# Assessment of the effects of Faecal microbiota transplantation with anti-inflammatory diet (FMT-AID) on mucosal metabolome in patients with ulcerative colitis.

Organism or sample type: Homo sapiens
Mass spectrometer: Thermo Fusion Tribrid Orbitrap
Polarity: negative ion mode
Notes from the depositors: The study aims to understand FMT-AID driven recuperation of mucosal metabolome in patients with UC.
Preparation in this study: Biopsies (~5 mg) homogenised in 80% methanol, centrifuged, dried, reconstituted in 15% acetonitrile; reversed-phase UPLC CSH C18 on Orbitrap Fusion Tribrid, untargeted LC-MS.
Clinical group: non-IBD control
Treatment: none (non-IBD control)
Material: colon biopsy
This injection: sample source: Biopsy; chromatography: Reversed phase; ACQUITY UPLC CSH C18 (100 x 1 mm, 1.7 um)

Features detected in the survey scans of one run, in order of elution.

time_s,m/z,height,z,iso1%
153,349.0890,2.0e4,-,-
153,487.1321,1.7e4,-,-
153,554.1235,1.2e4,-,-
153,541.0616,1.2e4,-,-
153,347.0265,1.0e4,-,-
153,306.1177,9.9e3,-,-
153,290.3813,9.8e3,-,-
153,287.7635,7.3e3,-,-
153,303.0431,6.7e3,-,-
153,347.0733,6.7e3,-,-
153,328.0399,6.6e3,-,-
153,279.0911,6.1e3,-,-
155,379.0373,1.1e5,1,14
155,473.0740,7.6e4,1,15
155,243.0193,2.9e4,-,-
155,243.1030,2.8e4,-,-
155,243.0741,1.1e4,-,-
155,363.0212,1.1e4,-,-
155,419.0258,1.1e4,-,-
155,441.0079,1.0e4,-,-
155,363.0117,9.0e3,-,-
155,243.0269,6.9e3,-,-
155,155.0348,5.6e3,-,-
157,130.0872,5.5e4,-,-
157,306.0695,1.2e4,-,-
157,369.0084,9.7e3,-,-
157,268.0626,7.9e3,-,-
157,158.0142,7.5e3,-,-
157,137.0355,6.1e3,-,-
157,211.0612,5.7e3,-,-
159,275.0100,6.5e4,-,-
159,406.1046,3.1e4,-,-
159,260.0452,1.5e4,-,-
159,360.0991,1.5e4,-,-
159,363.1073,1.2e4,-,-
159,217.0830,1.1e4,-,-
159,474.0919,9.6e3,-,-
159,590.1256,8.0e3,-,-
159,412.0611,7.9e3,-,-
161,321.0154,4.9e4,-,-
161,173.5388,3.8e4,-,-
161,276.0177,2.3e4,-,-
161,278.0182,2.0e4,-,-
161,389.0029,1.9e4,-,-
161,284.0256,1.3e4,-,-
161,326.9719,1.1e4,-,-
161,280.0139,9.6e3,-,-
161,231.0201,9.6e3,-,-
161,342.9972,8.7e3,-,-
161,326.9812,6.8e3,-,-
162,259.9339,8.2e3,-,-
164,191.9463,3.4e4,-,-
164,148.9620,7.7e3,-,-
166,226.9181,3.1e4,-,-
166,248.9096,1.0e4,-,-
166,344.9875,9.8e3,-,-
166,340.9932,8.2e3,-,-
166,98.9642,8.0e3,-,-
166,307.0336,5.4e3,-,-
168,164.9569,6.0e4,-,-
168,455.9723,2.8e4,-,-
168,437.9673,2.3e4,-,-
168,388.9878,1.5e4,-,-
168,283.9028,1.4e4,-,-
168,176.9521,7.6e3,-,-
168,91.0990,5.0e3,-,-
169,150.0262,9.4e3,-,-
169,252.9164,8.3e3,-,-
169,180.9125,7.6e3,-,-
169,113.9261,5.7e3,-,-
171,418.0922,3.2e4,-,-
171,281.9503,2.0e4,-,-
171,235.9446,1.3e4,-,-
171,152.9957,1.0e4,-,-
171,177.0206,6.9e3,-,-
173,174.0230,7.0e4,-,-
173,164.9474,6.7e4,-,-
173,242.0106,5.9e4,-,-
173,91.0131,3.3e4,-,-
173,320.0924,2.4e4,-,-
173,157.9008,2.1e4,-,-
173,130.0331,1.6e4,-,-
173,90.9952,1.6e4,-,-
173,209.9269,1.3e4,-,-
173,232.9446,1.2e4,-,-
173,285.0731,1.0e4,-,-
173,143.9328,1.0e4,-,-
173,118.9984,1.0e4,-,-
173,203.9364,7.2e3,-,-
173,318.0767,7.0e3,-,-
173,238.9970,6.7e3,-,-
173,286.9085,6.7e3,-,-
173,116.9425,6.5e3,-,-
173,163.8973,6.4e3,-,-
175,303.0836,5.0e4,-,-
175,105.0171,3.5e4,-,-
175,336.0604,3.3e4,-,-
175,186.9037,2.0e4,-,-
175,347.1098,1.8e4,-,-
175,204.9667,1.7e4,-,-
175,303.9812,1.5e4,-,-
175,163.9413,1.4e4,-,-
175,73.9704,1.3e4,-,-
175,309.9981,1.2e4,-,-
175,164.8954,9.2e3,-,-
175,100.0038,8.8e3,-,-
175,322.8870,8.2e3,-,-
175,196.9411,6.5e3,-,-
175,112.9721,5.5e3,-,-
176,146.9658,1.2e5,-,-
176,190.9284,7.2e4,-,-
176,72.9929,4.5e4,-,-
176,129.9756,3.8e4,-,-
176,98.9557,3.7e4,-,-
176,146.9385,3.2e4,-,-
176,197.0317,2.3e4,-,-
176,186.9295,2.1e4,-,-
176,179.9362,2.0e4,-,-
176,258.9161,1.3e4,-,-
176,247.9626,1.2e4,-,-
176,248.9189,1.1e4,-,-
176,228.9967,9.5e3,-,-
176,227.8945,9.2e3,-,-
176,123.9463,7.7e3,-,-
176,110.9756,7.6e3,-,-
176,384.9355,6.6e3,-,-
176,216.9190,6.2e3,-,-
176,160.0662,6.2e3,-,-
176,200.9333,6.0e3,-,-
176,424.8183,5.7e3,-,-
176,180.8996,5.0e3,-,-
178,171.0274,4.5e4,-,-
178,173.9261,2.7e4,-,-
178,241.8922,1.8e4,-,-
178,248.9001,1.7e4,-,-
178,205.9327,1.7e4,-,-
178,232.9981,1.4e4,-,-
178,119.9468,1.1e4,-,-
178,142.9137,1.0e4,-,-
178,254.9171,9.8e3,-,-
178,155.8741,9.8e3,-,-
178,391.9005,9.8e3,-,-
178,91.0140,8.8e3,-,-
178,232.9351,7.9e3,-,-
178,143.9352,7.8e3,-,-
178,325.9013,7.7e3,-,-
178,399.0101,7.6e3,-,-
178,126.9048,7.4e3,-,-
178,112.0038,7.0e3,-,-
178,403.8788,5.7e3,-,-
180,360.9709,2.9e4,-,-
180,142.9961,2.8e4,-,-
180,378.9186,2.2e4,-,-
180,233.9469,1.5e4,-,-
180,162.9336,1.2e4,-,-
180,236.9266,1.2e4,-,-
180,148.9187,1.2e4,-,-
180,359.8712,8.6e3,-,-
180,232.9148,8.5e3,-,-
180,309.8702,8.5e3,-,-
180,170.9414,8.4e3,-,-
180,161.8940,8.3e3,-,-
180,142.9531,7.8e3,-,-
180,446.9061,7.7e3,-,-
180,102.9486,7.3e3,-,-
180,286.1047,7.3e3,-,-
180,359.8527,7.1e3,-,-
180,208.9170,7.0e3,-,-
180,336.8907,6.9e3,-,-
180,311.8337,6.3e3,-,-
180,304.0870,6.2e3,-,-
180,299.9192,6.1e3,-,-
180,326.9036,6.1e3,-,-
180,139.0148,5.6e3,-,-
182,239.9031,1.0e5,-,-
182,198.9364,5.8e4,-,-
182,91.0131,3.5e4,-,-
182,339.9923,2.0e4,-,-
182,162.8933,1.9e4,-,-
182,104.0207,1.8e4,-,-
182,260.9164,1.7e4,-,-
182,232.0286,1.6e4,-,-
182,116.9259,9.3e3,-,-
182,305.9318,8.8e3,-,-
182,153.0192,8.4e3,-,-
182,433.8718,7.4e3,-,-
182,421.8837,6.8e3,-,-
182,196.8850,6.8e3,-,-
182,106.0225,6.8e3,-,-
182,178.8804,6.7e3,-,-
182,142.9289,6.4e3,-,-
182,437.8486,6.4e3,-,-
182,206.9676,5.5e3,-,-
182,202.0721,4.9e3,-,-
184,285.9087,9.8e4,-,-
184,89.0337,1.8e4,-,-
184,291.8652,1.4e4,-,-
184,197.9024,1.2e4,-,-
184,375.8781,1.2e4,-,-
184,251.9383,9.6e3,-,-
184,212.9975,8.6e3,-,-
184,283.9295,6.9e3,-,-
185,241.8827,2.8e4,-,-
185,257.9138,2.4e4,-,-
185,203.9461,1.7e4,-,-
185,234.9774,9.3e3,-,-
185,101.0050,8.7e3,-,-
185,309.8797,8.4e3,-,-
185,172.0615,7.1e3,-,-
185,226.9661,7.0e3,-,-
185,118.0508,6.9e3,-,-
185,291.8747,6.6e3,-,-
185,328.9039,6.3e3,-,-
187,161.0454,9.3e4,-,-
187,204.9424,3.5e4,-,-
187,219.9313,1.1e4,-,-
187,177.0211,8.8e3,-,-
187,188.0928,8.7e3,-,-
187,188.8876,8.2e3,-,-
187,184.8897,7.3e3,-,-
187,77.0128,6.3e3,-,-
187,277.9368,6.2e3,-,-
187,287.9056,4.7e3,-,-
189,361.0908,2.8e4,-,-
189,190.0721,1.4e4,-,-
189,160.9391,1.2e4,-,-
189,159.8938,1.1e4,-,-
189,257.0781,8.1e3,-,-
189,378.0810,7.2e3,-,-
189,113.0606,6.9e3,-,-
191,184.9857,4.7e4,-,-
191,89.0153,1.9e4,-,-
191,144.1029,9.8e3,-,-
191,102.9329,8.1e3,-,-
191,192.0231,6.3e3,-,-
191,183.0663,5.0e3,-,-
192,91.0057,4.0e4,-,-
192,368.9995,3.5e4,-,-
192,238.9129,3.5e4,-,-
192,207.0147,3.4e4,-,-
192,671.0737,2.7e4,1,28
192,611.1742,2.3e4,-,-
192,709.1117,2.1e4,-,-
192,739.0617,1.1e4,-,-
192,322.0718,1.1e4,-,-
192,641.1103,1.0e4,-,-
192,611.1826,7.6e3,-,-
192,139.0035,7.3e3,-,-
192,422.0878,6.9e3,-,-
192,173.0091,6.8e3,-,-
192,214.9290,5.7e3,-,-
194,67.9049,1.0e5,-,-
194,304.0676,1.0e5,-,-
194,655.1091,9.5e4,1,21
194,664.0566,8.5e4,1,31
194,649.0917,8.1e4,1,25
194,286.0571,5.3e4,1,12
194,306.0767,4.9e4,-,-
194,91.0133,4.2e4,-,-
194,67.9055,2.8e4,-,-
194,711.0707,2.3e4,-,-
194,89.0336,2.1e4,-,-
194,68.0164,2.0e4,-,-
194,338.0666,1.9e4,-,-
194,732.0443,1.6e4,1,45
194,637.6005,1.5e4,2,71
194,630.1189,1.5e4,-,-
194,326.0495,1.5e4,-,-
194,70.3474,1.3e4,-,-
194,667.0650,1.0e4,-,-
194,68.1267,7.1e3,-,-
194,254.9819,6.9e3,-,-
194,152.7858,6.2e3,-,-
196,218.0671,7.3e4,-,-
196,677.0911,2.1e4,-,-
196,611.1691,1.7e4,-,-
196,648.5921,1.6e4,-,-
196,199.0724,1.4e4,-,-
196,237.9166,1.0e4,-,-
196,139.0399,8.8e3,-,-
198,90.9935,3.5e4,-,-
198,194.9058,2.4e4,-,-
198,231.0987,9.4e3,-,-
198,142.9248,9.1e3,-,-
200,145.0505,6.3e4,-,-
200,404.1789,5.1e4,1,15
200,418.0300,1.4e4,-,-
200,305.0710,1.2e4,-,-
200,332.1247,8.7e3,-,-
200,75.0097,7.3e3,-,-
200,180.0666,6.5e3,-,-
200,96.9609,6.0e3,-,-
200,554.1237,5.7e3,-,-
201,264.1372,8.1e4,1,14
201,91.0130,3.4e4,-,-
201,309.1094,1.9e4,-,-
201,89.0335,1.7e4,-,-
201,162.9337,9.5e3,-,-
201,95.0249,8.9e3,-,-
201,201.1132,6.2e3,-,-
203,446.1102,8.2e3,-,-
203,481.0820,8.0e3,-,-
203,239.9129,6.7e3,-,-
203,171.0274,6.5e3,-,-
205,219.0776,3.5e4,-,-
205,419.0913,9.2e3,-,-
205,158.8930,8.6e3,-,-
205,248.0778,5.9e3,-,-
207,190.8884,1.3e4,-,-
207,237.9304,1.0e4,-,-
207,136.0403,9.5e3,-,-
207,209.9355,6.5e3,-,-
208,451.1020,4.0e4,1,18
208,161.9356,3.7e4,-,-
208,322.0664,1.9e4,-,-
208,482.0312,1.3e4,-,-
208,425.9971,1.2e4,-,-
208,519.0894,1.0e4,-,-
208,204.9567,6.8e3,-,-
208,328.9038,6.7e3,-,-
208,202.0721,6.0e3,-,-
208,196.9411,5.8e3,-,-
210,146.9658,7.8e4,-,-
210,304.0342,4.2e4,2,20
210,304.9141,3.8e4,-,-
210,91.0134,2.9e4,-,-
210,371.9011,1.9e4,-,-
210,205.9359,1.9e4,-,-
210,343.0478,1.8e4,-,-
210,240.0515,1.6e4,-,-
210,352.8538,1.5e4,-,-
210,104.0207,1.3e4,-,-
210,440.9615,1.3e4,-,-
210,201.0881,1.2e4,-,-
210,208.9346,1.1e4,-,-
210,291.8838,1.1e4,-,-
210,88.0120,1.1e4,-,-
210,617.1080,1.0e4,-,-
210,372.9741,9.5e3,-,-
210,171.9469,8.9e3,-,-
210,358.1274,8.5e3,-,-
210,224.9993,8.2e3,-,-
210,143.9353,8.1e3,-,-
210,177.0207,7.9e3,-,-
210,127.0035,6.8e3,-,-
212,127.0148,3.7e4,-,-
212,609.0757,1.8e4,-,-
212,289.8856,1.3e4,-,-
212,476.0140,8.5e3,-,-
212,173.1183,8.4e3,-,-
212,125.0355,8.1e3,-,-
212,286.9085,7.4e3,-,-
212,143.9334,6.9e3,-,-
212,240.9029,6.2e3,-,-
212,145.0313,5.2e3,-,-
212,144.0301,5.0e3,-,-
214,145.9307,1.1e5,-,-
214,144.0665,5.3e4,-,-
214,273.0019,4.4e4,-,-
214,175.9594,3.3e4,-,-
214,418.0970,2.7e4,-,-
214,365.8839,2.6e4,-,-
214,353.8961,2.4e4,-,-
214,418.9795,2.1e4,-,-
214,599.0976,1.4e4,-,-
214,376.0863,1.0e4,-,-
214,286.9700,1.0e4,-,-
214,325.8624,9.9e3,-,-
214,555.1075,9.6e3,-,-
214,102.9327,9.2e3,-,-
214,347.0530,6.8e3,-,-
214,197.9402,6.0e3,-,-
214,142.9137,5.8e3,-,-
214,162.9396,5.3e3,-,-
215,273.0730,1.1e5,1,10
215,227.0675,3.9e4,-,-
215,290.0632,3.5e4,-,-
215,263.0442,3.2e4,-,-
215,275.9188,1.8e4,-,-
215,166.0145,1.4e4,-,-
215,160.8926,1.3e4,-,-
215,88.0039,1.3e4,-,-
215,295.0937,1.3e4,-,-
215,286.0506,1.2e4,-,-
215,265.0413,1.1e4,-,-
215,292.1404,9.8e3,-,-
215,200.0564,8.6e3,-,-
215,254.9171,7.9e3,-,-
215,259.9339,6.8e3,-,-
215,237.9078,6.5e3,-,-
215,114.0559,5.1e3,-,-
217,351.1128,5.7e4,1,14
217,559.2486,1.5e4,-,-
217,288.1204,1.2e4,-,-
217,89.0263,1.0e4,-,-
217,227.8945,1.0e4,-,-
217,369.8611,8.4e3,-,-
217,183.0662,8.1e3,-,-
217,359.8713,8.0e3,-,-
217,174.0020,7.8e3,-,-
